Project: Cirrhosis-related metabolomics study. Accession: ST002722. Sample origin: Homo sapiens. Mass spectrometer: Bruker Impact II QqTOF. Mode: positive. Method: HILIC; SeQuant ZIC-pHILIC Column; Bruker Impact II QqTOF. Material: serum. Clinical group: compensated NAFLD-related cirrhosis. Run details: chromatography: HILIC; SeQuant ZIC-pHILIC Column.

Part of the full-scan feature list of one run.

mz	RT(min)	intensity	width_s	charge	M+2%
247.094	7.09	9.5e2	9	-	-
698.323	7.09	7.4e2	12	-	-
115.051	7.12	1.6e3	11	-	-
686.386	7.12	7.5e2	6	-	-
547.292	7.12	5.7e2	6	-	-
415.172	7.14	2.3e3	9	-	-
147.076	7.14	1.2e3	26	-	-
508.143	7.14	7.4e2	14	-	-
471.284	7.15	1.2e3	16	-	-
192.102	7.15	6.6e2	22	-	-
742.475	7.18	9.7e2	16	1	-
78.066	7.18	6.5e2	9	-	-
160.133	7.18	6.5e2	18	-	-
508.135	7.18	5.8e2	9	-	-
372.187	7.19	7.8e2	14	-	-
992.678	7.19	6.0e2	24	-	-
635.299	7.23	6.0e2	8	-	-
188.128	7.27	1.4e3	20	-	-
146.060	7.27	7.0e2	22	-	-
186.088	7.27	4.8e2	7	-	-
181.072	7.32	1.4e3	13	-	-
154.017	7.32	1.2e3	13	-	-
118.050	7.32	9.8e2	21	-	-
362.109	7.35	1.4e3	16	-	-
199.082	7.35	1.4e3	10	-	-
345.081	7.35	1.3e3	19	-	-
130.086	7.35	9.0e2	36	-	-
163.060	7.40	1.5e3	10	-	-
627.288	7.40	9.8e2	13	-	-
459.252	7.40	7.9e2	52	-	-
76.040	7.40	7.7e2	16	-	-
391.161	7.40	7.2e2	36	-	-
116.071	7.45	1.3e3	42	-	-
622.290	7.45	7.5e2	16	-	-
428.276	7.45	7.2e2	32	-	-
147.065	7.50	2.6e3	37	-	-
518.322	7.50	1.5e3	27	-	-
715.451	7.50	6.8e2	14	-	-
252.122	7.54	1.4e3	22	-	-
129.055	7.54	1.1e3	28	-	-
111.045	7.54	9.7e2	21	-	-
777.694	7.54	9.0e2	36	-	-
808.586	7.54	6.1e2	25	-	-
756.552	7.54	5.6e2	34	-	-
706.581	7.54	4.0e2	19	-	-
190.082	7.59	7.1e2	31	-	-
86.096	7.59	5.6e2	25	-	-
747.469	7.59	5.1e2	21	-	-
542.323	7.59	4.8e2	25	-	-
476.284	7.59	4.5e2	22	-	-
385.160	7.64	1.4e3	13	-	-
810.602	7.64	7.7e2	44	1	-
121.039	7.64	6.4e2	42	-	-
269.088	7.69	2.3e3	10	-	-
788.611	7.69	1.2e3	150	-	-
729.594	7.69	7.5e2	37	-	-
690.562	7.69	6.2e2	24	-	-
147.076	7.74	1.3e3	25	-	-
452.279	7.74	7.3e2	42	-	-
281.075	7.74	5.7e2	16	-	-
100.076	7.74	5.3e2	31	-	-
706.589	7.74	4.8e2	22	-	-
329.142	7.77	6.9e2	25	-	-
762.588	7.77	6.9e2	51	-	-
133.049	7.77	6.3e2	13	-	-
731.608	7.77	5.7e2	49	-	-
90.055	7.77	5.3e2	13	-	-
380.257	7.81	1.2e3	97	-	-
435.247	7.81	6.4e2	13	-	-
164.091	7.81	6.1e2	22	-	-
756.562	7.81	5.4e2	13	-	-
812.610	7.81	4.9e2	24	-	-
114.055	7.86	2.3e3	12	-	-
282.100	7.86	2.0e3	46	-	-
172.096	7.86	1.3e3	16	-	-
413.144	7.86	8.2e2	12	-	-
131.118	7.86	7.8e2	49	-	-
732.554	7.86	7.2e2	45	-	-
114.066	7.91	2.5e3	40	-	-
168.068	7.91	6.2e2	28	-	-
618.385	7.91	5.9e2	17	-	-
476.276	7.91	5.8e2	49	-	-
159.076	7.91	5.4e2	20	-	-
123.065	7.95	1.5e3	11	-	-
761.306	7.95	5.6e2	41	-	-
105.055	7.97	1.0e3	8	-	-
183.051	7.97	9.5e2	21	-	-
789.624	7.97	3.8e2	6	-	-
432.710	8.01	2.1e3	14	2	-
437.266	8.01	4.5e2	30	-	-
103.111	8.01	3.9e2	8	-	-
465.235	8.02	1.7e3	22	-	-
139.050	8.02	8.3e2	46	-	-
261.181	8.05	1.8e3	7	-	-
428.276	8.09	6.0e2	19	-	-
363.286	8.09	5.8e2	14	-	-
176.139	8.09	2.0e3	22	-	-
354.249	8.14	9.6e2	8	-	-
257.147	8.14	8.4e2	11	-	-
466.236	8.14	5.9e2	13	-	-
703.479	8.14	1.7e3	8	-	-
641.449	8.14	5.0e2	11	-	-
140.068	8.16	1.9e3	19	-	-
129.055	8.16	1.0e3	11	-	-
204.086	8.18	1.9e3	14	-	-
165.075	8.18	1.6e3	11	-	-
186.076	8.18	5.1e2	8	-	-
222.096	8.18	5.0e2	8	-	-
162.058	8.28	8.6e2	19	-	-
160.097	8.33	1.3e3	16	-	-
217.119	8.33	1.2e3	12	-	-
163.059	8.33	5.4e2	24	-	-
145.031	8.38	1.5e3	22	-	-
228.195	8.38	8.0e2	39	-	-
130.051	8.38	5.9e2	13	-	-
132.065	8.42	8.7e2	28	-	-
197.128	8.47	6.4e2	11	-	-
689.552	8.47	5.4e2	16	-	-
103.050	8.49	9.8e2	10	-	-
428.278	8.54	4.4e2	16	-	-
144.982	8.59	6.3e2	16	-	-
290.088	8.59	6.3e2	16	-	-
158.117	8.64	7.2e2	30	-	-
160.133	8.68	2.5e3	22	-	-
102.055	8.68	2.1e3	12	-	-
135.065	8.68	1.7e3	9	-	-
114.128	8.68	1.6e3	26	-	-
651.298	8.69	1.6e3	14	1	-
513.738	8.69	1.1e3	15	-	-
311.201	8.69	7.6e2	25	-	-
134.027	8.74	2.6e3	11	-	-
146.081	8.74	2.0e3	9	-	-
311.198	8.74	5.2e2	22	-	-
155.974	8.74	4.5e2	30	-	-
146.117	8.88	1.2e3	15	-	-
121.065	8.88	1.0e3	11	-	-
222.096	8.88	7.3e2	33	-	-
100.112	8.93	7.5e2	23	-	-
147.113	8.93	7.0e2	20	-	-
676.541	8.93	6.3e2	18	-	-
148.060	9.04	1.4e3	15	-	-
923.443	9.04	7.8e2	12	-	-
234.077	9.04	5.6e2	15	-	-
756.320	9.08	1.6e3	12	-	-
498.347	9.08	7.1e2	47	-	-
730.589	9.08	5.3e2	30	-	-
817.374	9.13	1.4e3	12	-	-
781.826	9.13	7.3e2	24	2	-
74.024	9.18	1.9e3	12	-	-
773.813	9.18	1.3e3	21	-	-
200.128	9.18	1.3e3	12	-	-
221.092	9.18	8.9e2	48	-	-
772.851	9.18	7.9e2	15	-	-
742.830	9.18	6.2e2	15	-	-
188.091	9.18	6.1e2	24	-	-
706.587	9.18	5.8e2	21	-	-
794.605	9.18	5.2e2	24	-	-
764.333	9.24	2.5e3	18	2	-
87.026	9.24	2.0e3	12	-	-
484.186	9.24	1.8e3	9	-	-
554.252	9.24	1.1e3	12	-	-
312.111	9.24	1.0e3	42	-	-
84.081	9.29	2.3e3	12	-	-
701.560	9.29	2.1e3	51	-	-
591.786	9.29	1.5e3	15	2	-
732.559	9.29	1.2e3	27	1	98
676.548	9.29	9.1e2	31	-	-
217.097	9.29	8.0e2	21	-	-
756.554	9.29	7.2e2	45	1	-
703.794	9.29	5.8e2	12	-	-
772.586	9.29	3.5e2	18	-	-
810.598	9.34	1.9e3	42	1	-
166.053	9.34	1.5e3	15	-	-
619.798	9.34	1.2e3	12	-	-
732.551	9.34	1.2e3	36	1	-
768.336	9.34	1.0e3	27	-	-
133.061	9.34	9.5e2	12	-	-
731.605	9.34	9.4e2	48	1	-
695.321	9.34	8.3e2	12	-	-
729.590	9.34	6.9e2	39	-	-
806.569	9.34	6.6e2	33	-	-
768.581	9.34	5.1e2	21	-	-
128.070	9.38	2.0e3	12	-	-
628.266	9.38	1.7e3	27	2	-
94.065	9.38	1.4e3	15	-	-
829.336	9.38	1.3e3	9	-	-
812.613	9.38	1.2e3	24	-	-
263.196	9.38	1.1e3	15	-	-
689.558	9.38	1.0e3	45	1	-
743.323	9.38	9.4e2	12	-	-
314.180	9.38	7.9e2	12	-	-
813.676	9.38	7.7e2	27	-	-
456.333	9.38	6.9e2	27	-	-
229.118	9.43	2.5e3	18	-	-
426.358	9.43	2.1e3	34	-	-
225.091	9.43	1.8e3	12	-	-
154.053	9.43	1.2e3	21	-	-
398.326	9.43	7.2e2	24	-	-
811.669	9.43	5.8e2	24	-	-
400.341	9.49	2.1e3	12	-	-
684.818	9.49	1.7e3	18	-	-
227.080	9.49	9.5e2	15	-	-
241.154	9.54	2.5e3	9	-	-
86.071	9.54	1.9e3	18	-	-
753.806	9.54	1.6e3	12	-	-
713.328	9.54	1.4e3	15	1	-
247.130	9.54	1.1e3	18	-	-
671.784	9.59	2.6e3	12	2	-
756.843	9.59	2.5e3	15	2	-
144.065	9.59	1.8e3	15	-	-
111.055	9.64	7.9e2	15	-	-
200.102	9.74	1.4e3	33	-	-
86.060	9.74	8.6e2	33	-	-
115.087	9.74	7.9e2	17	-	-
152.037	9.79	1.4e3	14	-	-
226.119	9.79	4.4e2	24	-	-
160.107	9.84	2.5e3	12	-	-
187.096	9.84	2.2e3	12	-	-
97.029	9.84	2.1e3	30	-	-
173.092	9.84	1.6e3	15	-	-
75.026	9.84	1.4e3	12	-	-
213.112	9.84	1.2e3	32	-	-
109.029	9.84	1.1e3	30	-	-
69.033	9.84	8.0e2	24	-	-
99.044	9.84	6.7e2	24	-	-
744.321	9.88	1.1e3	12	2	-
117.054	9.93	1.1e3	15	-	-
134.117	9.98	1.5e3	15	-	-
276.145	9.98	1.0e3	15	-	-
161.091	9.98	4.9e2	15	-	-
190.118	10.03	2.2e3	9	-	-
699.279	10.03	1.5e3	15	2	-
707.796	10.03	1.1e3	15	2	-
169.145	10.03	6.6e2	20	-	-
157.169	10.03	5.0e2	18	-	-
131.118	10.08	1.5e3	12	-	-
159.050	10.08	7.7e2	35	-	-
814.854	10.13	1.6e3	14	-	-
151.047	10.13	1.4e3	14	-	-
152.031	10.13	1.0e3	9	-	-
461.188	10.17	7.1e2	12	-	-
815.868	10.17	5.9e2	9	-	-
167.073	10.22	7.3e2	9	-	-
739.565	10.32	2.4e3	18	-	-
446.051	10.32	2.4e3	24	1	66
145.049	10.32	2.3e3	15	-	-
790.576	10.32	2.1e3	18	-	-
819.072	10.32	2.1e3	15	-	-
338.050	10.32	2.0e3	18	-	-
132.102	10.32	2.0e3	21	-	-
707.076	10.32	1.7e3	18	-	-
551.063	10.32	1.6e3	15	-	-
282.119	10.32	1.6e3	12	-	-
737.573	10.32	1.6e3	12	-	-
445.055	10.32	1.5e3	15	-	-
768.065	10.32	1.5e3	15	-	-
767.069	10.32	1.4e3	15	-	-
721.053	10.32	1.4e3	21	-	-
181.037	10.32	1.4e3	18	-	-
873.076	10.32	1.3e3	15	-	-
666.057	10.32	1.3e3	15	-	-
654.073	10.32	1.2e3	15	-	-
137.045	10.32	1.1e3	30	-	-
818.071	10.32	1.0e3	15	-	-
820.402	10.32	9.6e2	12	-	-
602.069	10.32	9.3e2	12	-	-
285.046	10.32	8.8e2	18	-	-
793.070	10.32	7.2e2	12	-	-
713.564	10.32	7.1e2	12	-	-
72.081	10.32	5.9e2	29	-	-
446.055	10.37	2.4e3	21	-	-
554.058	10.37	2.2e3	18	1	53
740.568	10.37	2.1e3	15	-	-
553.062	10.37	2.0e3	18	-	-
611.054	10.37	1.9e3	18	-	-
503.052	10.37	1.9e3	18	-	-
820.071	10.37	1.9e3	15	1	62
742.565	10.37	1.5e3	15	-	-
766.069	10.37	1.4e3	15	-	-
489.221	10.37	1.3e3	18	3	-
606.562	10.37	1.2e3	12	-	-
495.065	10.37	1.2e3	21	-	-
910.739	10.37	1.2e3	15	-	-
340.049	10.37	1.2e3	21	-	-
765.071	10.37	1.1e3	12	-	-
789.571	10.37	1.1e3	15	-	-
336.053	10.37	8.0e2	15	-	-
607.560	10.37	7.9e2	12	-	-
736.571	10.37	7.8e2	15	-	-
730.070	10.37	7.2e2	15	-	-
128.071	10.37	7.0e2	32	-	-
819.738	10.37	6.5e2	12	-	-
714.564	10.37	6.0e2	12	-	-
442.061	10.37	5.6e2	18	-	-
444.057	10.42	2.4e3	18	-	-
550.066	10.42	1.5e3	18	-	-
546.219	10.42	1.3e3	18	-	-
113.000	10.42	7.8e2	32	-	-
119.034	10.42	6.2e2	15	-	-
577.565	10.42	5.3e2	15	-	-
181.070	10.42	5.1e2	24	-	-
710.068	10.47	1.3e3	21	-	-
164.091	10.47	1.3e3	12	-	-
115.040	10.47	8.4e2	12	-	-
620.248	10.47	5.7e2	27	-	-
74.024	10.52	2.5e3	12	-	-
114.055	10.52	2.2e3	18	-	-
158.091	10.52	1.4e3	12	-	-
106.087	10.52	1.0e3	15	-	-
154.071	10.52	7.0e2	24	-	-
190.071	10.57	2.5e3	12	-	-
287.095	10.57	9.5e2	12	-	-
144.066	10.57	9.3e2	18	-	-
124.087	10.57	7.6e2	67	-	-
270.148	10.57	7.5e2	12	-	-
199.069	10.62	2.4e3	12	-	-
170.043	10.62	1.9e3	9	-	-
733.330	10.62	1.5e3	18	-	-
213.098	10.62	1.1e3	32	-	-
315.232	10.62	8.0e2	27	-	-
266.125	10.62	5.0e2	24	-	-
311.200	10.67	9.6e2	29	-	-
214.090	10.67	8.8e2	30	-	-
278.123	10.71	2.0e3	17	-	-
367.148	10.71	1.0e3	10	-	-
171.096	10.71	5.3e2	48	-	-
156.027	10.76	2.6e3	7	-	-
291.119	10.76	2.1e3	31	-	-
574.297	10.76	1.2e3	12	-	-
263.086	10.76	1.0e3	12	-	-
338.192	10.76	7.4e2	27	-	-
141.040	10.76	5.2e2	31	-	-
302.120	10.86	6.7e2	16	-	-
205.081	10.87	2.4e3	16	-	-
235.095	10.87	8.9e2	10	-	-
191.066	10.89	8.0e2	8	-	-
227.063	10.91	1.5e3	10	-	-
159.050	10.91	7.2e2	40	-	-
331.111	10.94	2.2e3	15	-	-
169.058	10.94	1.3e3	16	-	-
262.102	10.94	7.9e2	8	-	-
367.182	10.94	6.5e2	16	-	-
383.116	10.94	2.3e3	8	-	-
157.170	10.98	5.8e2	20	-	-
274.089	10.98	1.3e3	13	-	-
86.096	10.98	5.5e2	22	-	-
116.986	11.02	9.4e2	22	-	-
163.060	11.06	7.4e2	12	-	-
221.086	11.06	6.2e2	12	-	-
460.105	11.06	5.3e2	4	-	-
345.138	11.06	5.1e2	7	-	-
158.996	11.08	1.1e3	44	-	-
326.123	11.08	6.3e2	15	-	-
140.001	11.08	6.0e2	21	-	-
235.049	11.08	4.7e2	7	-	-
157.016	11.09	2.1e3	35	-	-
200.023	11.09	5.3e2	6	-	-
270.065	11.09	4.8e2	5	-	-
76.039	11.12	1.6e3	11	-	-
262.038	11.12	1.1e3	8	-	-
212.095	11.15	5.9e2	10	-	-
219.053	11.15	5.6e2	17	-	-
177.007	11.17	9.2e2	16	-	-
944.355	11.18	1.4e3	8	1	-
203.078	11.18	3.6e2	5	-	-
472.683	11.19	1.4e3	9	2	-
961.393	11.20	7.0e2	9	-	-
733.826	11.20	5.5e2	5	-	-
86.096	11.20	5.0e2	6	-	-
201.059	11.20	4.9e2	6	-	-
175.027	11.22	1.2e3	17	-	-
119.089	11.22	4.6e2	2	-	-
217.038	11.23	8.5e2	18	-	-
367.062	11.25	8.4e2	3	-	-
180.086	11.27	5.2e2	17	-	-
362.109	11.28	1.9e3	7	-	-
291.120	11.28	9.9e2	9	-	-
169.051	11.28	9.6e2	3	-	-
276.148	11.28	8.3e2	7	-	-
125.071	11.28	7.4e2	17	-	-
344.134	11.31	2.1e3	46	-	-
338.156	11.31	5.8e2	19	-	-
220.081	11.31	6.3e2	21	-	-
171.096	11.31	4.5e2	6	-	-
247.210	11.31	4.5e2	9	-	-
140.002	11.35	5.6e2	4	-	-
312.110	11.35	7.0e2	14	-	-
124.086	11.38	6.2e2	16	-	-
102.128	11.38	4.8e2	15	-	-
366.116	11.38	4.8e2	13	-	-
83.022	11.41	4.9e2	6	-	-
171.096	11.45	6.2e2	5	-	-
198.097	11.46	4.0e2	6	-	-
278.124	11.50	5.8e2	6	-	-
311.199	11.51	5.1e2	5	-	-
295.150	11.52	7.7e2	11	-	-
140.002	11.56	5.5e2	8	-	-
217.039	11.56	5.3e2	6	-	-
201.983	11.57	1.3e3	9	-	-
171.096	11.57	5.1e2	5	-	-
